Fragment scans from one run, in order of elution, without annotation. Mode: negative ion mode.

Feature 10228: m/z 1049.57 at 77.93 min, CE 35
> 668.07 = 9
> 709.93 = 11
> 957.08 = 5
> 1001.25 = 4
> 1003.08 = 100

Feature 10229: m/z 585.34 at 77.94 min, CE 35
> 235.09 = 9
> 349.25 = 5
> 367.10 = 100
> 368.23 = 20
> 409.23 = 26
> 410.17 = 6
> 421.14 = 5

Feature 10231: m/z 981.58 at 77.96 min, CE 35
> 657.09 = 9
> 935.07 = 100

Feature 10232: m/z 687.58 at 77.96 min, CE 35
> 253.26 = 8
> 641.52 = 100

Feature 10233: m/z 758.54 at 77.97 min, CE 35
> 218.88 = 6
> 519.23 = 8
> 688.34 = 19
> 689.39 = 7
> 712.31 = 100
> 758.63 = 4

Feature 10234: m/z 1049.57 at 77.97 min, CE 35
> 524.84 = 6
> 668.03 = 18
> 709.90 = 21
> 727.99 = 6
> 981.14 = 6
> 1003.07 = 100

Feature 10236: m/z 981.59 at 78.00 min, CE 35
> 657.01 = 10
> 935.06 = 100

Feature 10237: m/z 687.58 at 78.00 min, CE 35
> 253.17 = 8
> 641.52 = 100

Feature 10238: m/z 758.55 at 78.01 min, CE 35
> 218.89 = 8
> 519.41 = 11
> 688.31 = 29
> 689.23 = 9
> 690.28 = 5
> 712.36 = 100
> 738.55 = 8

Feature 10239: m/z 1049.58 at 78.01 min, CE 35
> 507.02 = 5
> 524.86 = 14
> 668.10 = 36
> 669.14 = 5
> 710.05 = 39
> 711.07 = 7
> 727.83 = 9
> 934.96 = 6
> 979.89 = 4
> 980.72 = 6
> 1002.50 = 16
> 1003.13 = 100

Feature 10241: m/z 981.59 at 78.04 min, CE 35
> 657.08 = 10
> 935.00 = 100

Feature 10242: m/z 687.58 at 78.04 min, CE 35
> 253.17 = 8
> 641.53 = 100

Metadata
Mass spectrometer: Thermo Scientific LTQ FT
Accession: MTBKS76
